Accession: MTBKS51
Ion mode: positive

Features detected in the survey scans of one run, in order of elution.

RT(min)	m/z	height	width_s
14.19	576.550	5.5e1	32
14.19	620.616	4.5e1	19
14.19	558.501	4.3e1	10
14.19	507.468	4.3e1	2
14.20	424.391	1.2e2	26
14.20	661.231	1.1e2	13
14.20	490.446	7.9e1	6
14.20	522.507	7.1e1	15
14.20	518.475	6.0e1	5
14.20	519.479	3.9e1	5
14.21	492.456	7.6e1	17
14.21	506.478	6.4e1	9
14.21	659.514	5.7e1	4
14.21	584.478	5.2e1	4
14.21	521.484	4.4e1	7
14.21	616.450	6.1e1	10
14.21	571.467	5.9e1	5
14.21	428.428	5.8e1	8
14.21	486.420	4.6e1	5
14.21	600.435	4.3e1	4
14.22	494.474	6.1e1	22
14.22	414.413	6.1e1	27
14.22	460.402	5.3e1	3
14.22	441.430	4.5e1	6
14.22	509.491	4.1e1	14
14.22	617.426	3.9e1	5
14.22	514.440	3.9e1	7
14.23	223.996	1.1e2	30
14.23	408.368	8.0e1	12
14.23	451.414	7.6e1	6
14.23	439.411	7.5e1	7
14.23	508.488	6.8e1	19
14.23	527.442	6.3e1	11
14.23	467.446	5.7e1	3
14.23	443.341	4.6e1	10
14.23	630.597	4.5e1	6
14.23	632.620	4.4e1	6
14.23	617.441	4.4e1	13
14.23	544.488	4.3e1	8
14.23	633.418	3.9e1	7
14.24	489.427	4.1e1	4
14.25	534.504	6.8e1	5
14.25	548.516	6.7e1	8
14.26	482.423	1.3e2	6
14.26	578.563	7.3e1	20
14.26	576.546	6.3e1	4
14.26	154.980	5.8e1	5
14.26	560.522	5.2e1	7
14.26	500.435	4.7e1	7
14.26	507.479	4.2e1	4
14.27	466.439	1.3e2	7
14.27	552.556	7.4e1	5
14.27	487.390	4.6e1	4
14.27	366.322	4.5e1	11
14.27	521.491	4.1e1	6
14.27	528.428	9.2e1	15
14.27	422.377	8.3e1	7
14.27	141.961	6.0e1	5
14.27	425.399	4.9e1	4
14.27	588.555	4.9e1	10
14.27	553.438	4.3e1	5
14.27	608.618	4.1e1	6
14.27	533.491	3.9e1	4
14.28	462.417	1.1e2	12
14.28	510.496	7.1e1	6
14.28	486.411	5.0e1	2
14.28	549.520	4.4e1	8
14.29	186.984	8.8e1	4
14.29	442.445	5.3e1	9
14.29	481.453	5.1e1	8
14.29	495.469	4.5e1	4
14.29	409.365	4.1e1	13
14.30	527.444	6.1e1	22
14.30	535.501	4.9e1	8
14.30	659.511	4.8e1	7
14.30	599.425	4.6e1	3
14.31	412.404	6.4e1	9
14.31	394.353	6.2e1	22
14.32	465.415	9.3e1	4
14.32	448.398	9.3e1	33
14.32	556.468	6.7e1	7
14.32	498.419	6.5e1	4
14.32	530.464	6.5e1	9
14.32	588.543	5.8e1	9
14.32	398.384	4.6e1	19
14.32	624.624	4.3e1	3
14.32	521.482	4.1e1	3
14.32	284.919	4.1e1	19
14.32	522.499	7.9e1	3
14.32	428.429	7.1e1	5
14.32	580.579	6.9e1	14
14.32	571.476	6.2e1	3
14.32	558.493	5.1e1	8
14.33	412.397	7.2e1	34
14.33	460.395	6.9e1	24
14.33	590.565	6.8e1	16
14.33	537.516	4.8e1	14
14.33	443.341	4.3e1	16
14.33	411.369	4.2e1	5
14.34	524.512	9.4e1	6
14.34	468.454	7.7e1	10
14.34	512.424	6.4e1	12
14.34	542.456	6.1e1	23
14.34	519.477	4.6e1	4
14.34	517.460	4.3e1	8
14.35	518.477	7.0e1	8
14.35	461.395	4.2e1	6
14.35	525.524	4.1e1	7
14.35	468.382	4.1e1	7
14.35	648.641	3.9e1	11
14.36	526.445	1.5e2	3
14.36	424.392	1.3e2	17
14.36	562.530	7.8e1	6
14.36	451.412	7.6e1	11
14.36	439.406	7.6e1	8
14.36	486.407	5.7e1	10
14.36	441.424	5.2e1	3
14.36	790.584	4.8e1	11
14.36	142.997	3.9e1	37
14.37	634.637	5.5e1	4
14.37	475.404	4.7e1	4
14.37	380.329	4.5e1	11
14.38	549.521	4.6e1	7
14.38	543.458	4.3e1	5
14.38	661.234	4.3e1	5
14.38	154.975	5.3e1	7
14.38	485.394	5.0e1	10
14.38	470.475	4.3e1	8
14.39	476.427	1.3e2	12
14.39	465.425	1.1e2	10
14.39	655.281	1.1e2	12
14.39	564.549	9.2e1	25
14.39	467.448	7.2e1	3
14.39	469.462	4.0e1	5
14.40	584.502	6.4e1	5
14.40	554.568	5.1e1	11
14.41	552.544	9.4e1	8
14.41	558.504	5.2e1	10
14.41	483.417	4.7e1	5
14.41	659.515	4.7e1	4
14.41	435.376	4.2e1	6
14.42	482.438	1.5e2	5
14.42	442.444	7.1e1	3
14.42	335.278	4.5e1	4
14.42	545.487	3.9e1	6
14.43	454.438	1.5e2	11
14.43	528.434	1.0e2	16
14.43	488.426	1.0e2	15
14.43	618.597	6.3e1	19
14.43	653.261	4.8e1	10
14.43	472.394	4.5e1	5
14.43	367.197	4.2e1	4
14.43	602.564	5.8e1	4
14.43	577.556	5.0e1	5
14.43	149.029	4.7e1	22
14.43	335.283	4.5e1	13
14.43	409.359	4.4e1	3
14.43	515.437	4.1e1	8
14.43	498.508	4.0e1	2
14.43	241.891	4.0e1	14
14.44	412.402	7.0e1	3
14.44	437.392	6.0e1	12
14.44	460.405	5.7e1	3
14.44	509.486	5.0e1	6
14.44	512.524	4.5e1	7
14.45	542.446	6.6e1	3
14.45	615.491	6.1e1	6
14.45	656.290	5.3e1	6
14.45	447.375	4.4e1	12
14.46	223.995	1.2e2	16
14.46	422.380	9.1e1	20
14.46	518.471	8.9e1	9
14.46	498.411	7.1e1	10
14.46	394.353	6.6e1	10
14.46	514.447	5.3e1	13
14.47	529.437	6.1e1	5
14.47	427.413	5.2e1	10
14.47	571.466	5.2e1	8
14.47	433.361	4.0e1	7
14.48	528.425	1.1e2	3
14.48	550.530	1.0e2	26
14.48	536.524	1.0e2	4
14.48	572.487	1.0e2	4
14.48	563.530	4.9e1	4
14.48	377.329	4.8e1	3
14.48	444.363	4.5e1	5
14.48	557.487	3.9e1	4
14.49	479.451	8.8e1	4
14.49	141.989	7.9e1	13
14.49	455.436	7.7e1	3
14.49	622.625	5.5e1	5
14.49	593.580	5.0e1	8
14.49	531.473	4.7e1	6
14.49	425.389	4.6e1	3
14.49	530.479	7.4e1	8
14.49	604.582	7.2e1	22
14.49	456.454	6.8e1	14
14.49	634.628	5.9e1	8
14.49	380.336	5.0e1	12
14.49	158.970	4.4e1	17
